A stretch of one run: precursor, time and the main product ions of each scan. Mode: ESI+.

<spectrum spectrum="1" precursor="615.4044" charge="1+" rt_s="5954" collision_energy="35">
<m_z>221.1578 247.2301 261.1428 285.1884 299.2226 311.3494 364.2384 389.3212 429.2900 430.4246 445.4024 447.4114 497.5021 509.3002 557.5300 558.4923 597.4451 598.5203</m_z>
<height>0.046 0.067 0.070 0.042 0.055 0.043 0.040 0.055 0.216 0.066 0.042 0.053 0.040 0.042 0.135 0.055 1.000 0.270</height>
</spectrum>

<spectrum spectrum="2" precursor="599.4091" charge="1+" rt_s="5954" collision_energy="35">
<m_z>209.1053 221.0858 233.1818 365.4298 377.2744 379.2495 383.3110 391.3580 417.3263 431.3497 499.4676 523.5253 541.4899 557.5521 563.5074 581.4754 582.5449 583.4560</m_z>
<height>0.143 0.110 0.190 0.168 0.410 0.137 0.121 0.116 0.201 0.382 0.128 0.134 0.276 0.169 0.218 1.000 0.314 0.152</height>
</spectrum>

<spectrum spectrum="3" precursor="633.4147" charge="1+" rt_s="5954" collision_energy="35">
<m_z>245.1596 312.3901 324.0728 445.2884 446.3960 447.3506 471.3709 533.6675 556.7401 572.6779 573.7574 574.5013 575.6393 589.2115 590.7010 596.6039 614.4721 615.5440</m_z>
<height>0.156 0.182 0.165 0.195 0.158 0.145 0.162 0.157 0.135 0.172 0.176 0.160 0.416 0.132 0.181 0.197 0.890 1.000</height>
</spectrum>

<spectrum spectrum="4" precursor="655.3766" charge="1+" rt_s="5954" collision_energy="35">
<m_z>399.2671 457.2845 491.3740 505.4632 539.3716 549.4424 563.5316 597.4484 636.5634 637.4263</m_z>
<height>0.025 0.032 0.139 0.055 0.121 0.290 0.204 1.000 0.027 0.082</height>
</spectrum>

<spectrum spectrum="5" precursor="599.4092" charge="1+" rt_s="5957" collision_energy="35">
<m_z>209.2136 221.1814 233.1297 249.0768 261.2289 365.3353 373.3788 375.3085 377.2975 379.3201 417.3395 431.4286 459.3934 499.4647 541.5099 557.6331 563.6130 581.4222</m_z>
<height>0.117 0.105 0.146 0.120 0.102 0.116 0.099 0.088 0.341 0.112 0.158 0.259 0.103 0.091 0.219 0.094 0.181 1.000</height>
</spectrum>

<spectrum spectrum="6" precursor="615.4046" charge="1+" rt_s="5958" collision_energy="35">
<m_z>221.1775 247.0957 261.1937 285.2448 299.2464 351.3117 363.2660 377.3011 389.3064 429.3754 445.4530 447.3431 509.2769 523.4892 539.4802 557.3983 579.5524 597.4370</m_z>
<height>0.055 0.061 0.059 0.043 0.070 0.036 0.042 0.056 0.043 0.234 0.031 0.056 0.034 0.040 0.033 0.175 0.054 1.000</height>
</spectrum>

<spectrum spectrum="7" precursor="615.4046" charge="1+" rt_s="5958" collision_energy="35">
<m_z>221.1895 247.1994 261.2609 285.2100 287.2778 299.3229 311.3069 363.2590 377.2438 389.2938 429.3436 430.3502 446.9696 557.4401 558.6127 579.4679 597.4464 598.4336</m_z>
<height>0.063 0.046 0.093 0.056 0.040 0.057 0.051 0.042 0.068 0.069 0.292 0.054 0.040 0.226 0.070 0.044 1.000 0.302</height>
</spectrum>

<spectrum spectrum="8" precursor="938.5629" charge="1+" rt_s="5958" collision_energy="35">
<m_z>417.2629 565.9382 575.4244 581.3539 599.5831 673.3951 685.5807 739.3752 787.6221 789.2092 809.8243 867.4469 885.7143 886.5687 902.9273 903.6741 919.6841 920.7112</m_z>
<height>0.123 0.063 0.085 0.080 0.075 0.059 0.080 0.153 0.067 0.058 0.068 0.126 0.266 0.082 0.522 1.000 0.234 0.204</height>
</spectrum>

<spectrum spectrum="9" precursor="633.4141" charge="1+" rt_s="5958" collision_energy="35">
<m_z>223.0997 343.2603 347.4125 349.3050 381.3490 426.3002 445.3627 460.7094 527.3438 540.6937 572.3099 573.5697 574.4233 575.5023 583.4411 596.4507 614.3448 615.5381</m_z>
<height>0.130 0.083 0.070 0.080 0.068 0.074 0.143 0.079 0.081 0.076 0.106 0.080 0.197 0.245 0.074 0.140 1.000 0.544</height>
</spectrum>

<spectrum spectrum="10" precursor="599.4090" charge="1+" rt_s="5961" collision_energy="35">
<m_z>209.1530 221.1857 233.1820 273.1185 365.3465 373.3954 377.3799 383.3962 391.4454 413.4445 417.3022 431.3867 459.3654 499.5344 541.3707 557.5493 563.5458 581.4305</m_z>
<height>0.141 0.124 0.138 0.105 0.125 0.103 0.255 0.107 0.102 0.121 0.127 0.362 0.119 0.109 0.285 0.106 0.155 1.000</height>
</spectrum>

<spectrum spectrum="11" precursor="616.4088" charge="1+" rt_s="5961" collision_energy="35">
<m_z>221.0960 233.2058 247.2366 261.1875 285.1375 299.3154 363.2859 377.2906 389.4377 429.4196 430.4135 447.4123 539.3746 557.3796 558.4619 579.3911 597.4553 598.5544</m_z>
<height>0.059 0.043 0.052 0.071 0.043 0.063 0.046 0.049 0.049 0.260 0.056 0.065 0.047 0.180 0.068 0.050 1.000 0.346</height>
</spectrum>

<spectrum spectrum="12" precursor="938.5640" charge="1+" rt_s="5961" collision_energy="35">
<m_z>416.1861 417.1678 471.5008 487.5177 575.5112 599.2702 617.5050 739.4262 772.5037 781.4512 863.7045 881.7889 885.6378 894.3355 902.8022 903.5568 919.9024 921.2105</m_z>
<height>0.053 0.035 0.033 0.038 0.034 0.037 0.039 0.102 0.043 0.047 0.051 0.065 0.040 0.047 0.175 1.000 0.119 0.072</height>
</spectrum>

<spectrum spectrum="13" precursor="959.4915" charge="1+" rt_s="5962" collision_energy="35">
<m_z>470.7540 471.4109 527.3655 795.4940</m_z>
<height>0.024 0.053 0.113 1.000</height>
</spectrum>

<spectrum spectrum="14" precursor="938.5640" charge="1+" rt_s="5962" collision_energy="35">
<m_z>471.3967 575.5353 721.5436 739.4505 885.2553 903.3675</m_z>
<height>0.025 0.023 0.027 0.085 0.087 1.000</height>
</spectrum>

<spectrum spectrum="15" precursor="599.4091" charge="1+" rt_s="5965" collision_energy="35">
<m_z>209.1153 221.1245 233.1687 247.1918 249.2174 285.2857 365.3937 377.4086 413.4720 417.3513 431.3868 459.4384 499.5045 507.3417 541.3389 557.5529 563.4258 581.4068</m_z>
<height>0.110 0.104 0.097 0.094 0.117 0.100 0.111 0.259 0.131 0.179 0.253 0.125 0.094 0.103 0.326 0.096 0.287 1.000</height>
</spectrum>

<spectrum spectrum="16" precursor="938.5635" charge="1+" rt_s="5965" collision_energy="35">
<m_z>403.3997 417.2391 431.0797 471.4140 557.8002 561.4492 575.7662 599.3471 658.1324 660.8256 685.7352 739.4645 867.6712 877.7979 885.5158 903.4368 919.7614 920.5327</m_z>
<height>0.023 0.023 0.022 0.034 0.032 0.024 0.027 0.023 0.042 0.022 0.033 0.124 0.025 0.028 0.089 1.000 0.082 0.113</height>
</spectrum>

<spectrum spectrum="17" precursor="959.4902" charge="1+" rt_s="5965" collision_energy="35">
<m_z>471.2911 527.2995 681.5535 795.5837 940.4496</m_z>
<height>0.165 0.114 0.046 1.000 0.043</height>
</spectrum>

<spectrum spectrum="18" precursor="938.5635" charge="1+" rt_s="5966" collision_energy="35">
<m_z>471.4669 575.5198 721.4445 739.3153 885.4463 903.3303</m_z>
<height>0.032 0.032 0.041 0.113 0.082 1.000</height>
</spectrum>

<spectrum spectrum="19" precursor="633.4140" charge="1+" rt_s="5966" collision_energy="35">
<m_z>285.2573 313.2299 317.2636 363.3997 389.4087 407.3715 417.2112 419.3724 545.4531 547.1789 572.4894 573.5529 574.7381 587.4031 596.5499 597.7602 614.5114 615.5093</m_z>
<height>0.120 0.094 0.086 0.087 0.142 0.116 0.108 0.100 0.166 0.088 0.088 0.166 0.208 0.286 0.095 0.093 1.000 0.775</height>
</spectrum>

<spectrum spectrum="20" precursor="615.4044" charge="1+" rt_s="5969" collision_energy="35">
<m_z>261.2556 262.2318 298.3109 299.3524 364.2754 378.3315 390.3444 429.3450 430.3090 498.5439 522.4684 556.4587 557.6687 558.4645 559.6269 580.5150 598.4864 599.5848</m_z>
<height>0.039 0.043 0.038 0.050 0.059 0.038 0.038 0.071 0.190 0.057 0.041 0.039 0.049 0.331 0.064 0.049 1.000 0.224</height>
</spectrum>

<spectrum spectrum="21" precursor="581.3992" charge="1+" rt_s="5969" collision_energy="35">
<m_z>194.8763 209.0461 221.2253 247.1415 269.2309 287.3146 299.3044 311.2897 373.3510 395.3843 413.3710 463.4602 479.4526 481.4310 505.4726 523.3096 539.4282 563.5181</m_z>
<height>0.048 0.045 0.058 0.058 0.069 0.047 0.053 0.102 0.047 0.106 0.216 0.051 0.044 0.099 0.097 0.143 0.066 1.000</height>
</spectrum>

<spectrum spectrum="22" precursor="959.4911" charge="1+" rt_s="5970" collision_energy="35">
<m_z>469.1633 471.2333 527.3189 651.4269 795.5472 900.7210</m_z>
<height>0.026 0.170 0.199 0.027 1.000 0.025</height>
</spectrum>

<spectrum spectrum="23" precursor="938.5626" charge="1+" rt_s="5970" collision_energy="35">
<m_z>471.4298 557.4540 575.5627 721.6143 739.3826 867.5240 885.0089 885.6096 903.4085</m_z>
<height>0.030 0.025 0.032 0.031 0.116 0.021 0.022 0.073 1.000</height>
</spectrum>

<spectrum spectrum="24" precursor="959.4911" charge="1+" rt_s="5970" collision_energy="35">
<m_z>471.2250 472.3505 527.2864 528.3080 795.4803 796.5992 941.3599</m_z>
<height>0.204 0.074 0.248 0.044 1.000 0.379 0.020</height>
</spectrum>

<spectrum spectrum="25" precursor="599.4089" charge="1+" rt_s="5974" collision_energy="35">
<m_z>209.1610 221.2417 233.2832 299.3307 365.4040 377.3278 379.2861 391.1738 417.4404 431.3528 459.3231 499.2907 523.5081 541.4268 557.5347 563.4725 581.4794 582.5131</m_z>
<height>0.121 0.093 0.117 0.101 0.128 0.275 0.100 0.098 0.115 0.255 0.129 0.120 0.100 0.189 0.093 0.161 1.000 0.317</height>
</spectrum>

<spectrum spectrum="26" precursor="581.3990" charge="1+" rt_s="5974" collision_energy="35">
<m_z>247.2570 251.2037 269.2314 295.2440 299.3124 311.2094 335.3325 373.3628 395.3638 413.3359 463.4656 479.4330 481.4942 505.5673 523.5313 539.5273 545.5673 563.4515</m_z>
<height>0.062 0.058 0.059 0.071 0.096 0.109 0.087 0.058 0.119 0.404 0.059 0.072 0.109 0.121 0.145 0.085 0.060 1.000</height>
</spectrum>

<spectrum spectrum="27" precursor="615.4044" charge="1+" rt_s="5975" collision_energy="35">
<m_z>221.0801 247.1927 261.3034 299.2979 300.3601 378.3002 429.3279 430.3461 448.2893 498.5289 524.3820 540.5079 557.6849 558.4672 559.4800 580.4668 598.4710 599.4428</m_z>
<height>0.039 0.041 0.037 0.038 0.034 0.069 0.070 0.160 0.034 0.043 0.034 0.050 0.047 0.229 0.058 0.038 1.000 0.212</height>
</spectrum>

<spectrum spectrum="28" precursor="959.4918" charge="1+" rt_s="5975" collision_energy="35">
<m_z>471.2684 472.2952 527.3381 528.5336 795.4882 796.5781</m_z>
<height>0.148 0.046 0.266 0.037 1.000 0.491</height>
</spectrum>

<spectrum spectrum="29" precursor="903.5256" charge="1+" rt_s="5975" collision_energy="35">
<m_z>307.3605 325.3846 419.2806 453.3749 471.3574 496.3992 497.4065 557.5562 575.4709 625.8198 635.4787 659.5972 703.5277 721.3419 739.4630 867.5490 884.8544 885.5470</m_z>
<height>0.034 0.052 0.028 0.093 1.000 0.207 0.041 0.258 0.748 0.031 0.098 0.029 0.110 0.181 0.225 0.044 0.092 0.135</height>
</spectrum>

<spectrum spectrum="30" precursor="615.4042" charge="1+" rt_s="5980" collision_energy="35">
<m_z>221.0845 247.2191 261.2257 273.1066 285.2582 299.0989 337.2584 377.2213 389.3504 429.4360 445.4243 447.4294 491.3939 509.4896 539.4660 557.4348 579.6635 597.4820</m_z>
<height>0.039 0.038 0.049 0.034 0.038 0.051 0.031 0.036 0.050 0.215 0.038 0.032 0.030 0.035 0.045 0.134 0.031 1.000</height>
</spectrum>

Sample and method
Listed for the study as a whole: Petroselinum crispum, blank sample
MS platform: LTQ-FT (Thermo Fisher Scientific)
Run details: organism: Petroselinum crispum; cultivar: Paramount; treatment: cultivation shelf grown, 34S labeled
Title: LC-MS analysis of parsley
